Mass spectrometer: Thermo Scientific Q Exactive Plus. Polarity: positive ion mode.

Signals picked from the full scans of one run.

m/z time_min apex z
342.2123 6.58 9.5e5 1
384.2667 6.58 6.9e5 2
288.2170 6.58 4.8e5 2
113.9638 6.59 1.2e6 -
504.2648 6.61 7.2e5 1
700.3511 6.61 6.2e5 1
473.2592 6.62 1.0e6 1
518.3168 6.62 8.4e5 1
524.1805 6.65 5.4e5 1
113.9638 6.66 1.2e6 -
580.3538 6.69 7.7e5 1
440.2544 6.69 6.3e5 1
212.1282 6.69 5.1e5 1
279.1704 6.71 1.3e6 1
334.1762 6.74 9.1e5 1
376.2512 6.74 5.3e5 2
548.3636 6.75 2.7e6 1
446.2958 6.75 2.3e6 1
525.2878 6.75 7.8e5 1
386.2020 6.76 1.4e6 1
360.2130 6.78 1.2e6 1
402.2700 6.81 5.5e5 1
372.2592 6.84 8.3e5 1
416.2487 6.86 3.8e6 1
767.5257 6.86 1.5e6 1
399.2223 6.86 5.0e5 1
517.2850 6.87 1.0e6 1
323.1601 6.89 2.6e6 1
548.2908 6.89 7.4e5 1
182.0812 6.90 4.7e5 -
368.2537 6.93 3.2e6 2
624.3799 6.93 6.7e5 1
312.2017 6.93 4.7e5 -
113.9638 6.94 1.2e6 -
386.2383 6.95 8.6e5 1
546.2589 6.95 5.7e5 1
360.2129 6.96 9.4e5 1
87.0806 6.97 5.1e5 -
592.3899 6.99 1.7e6 1
569.3141 6.99 6.7e5 1
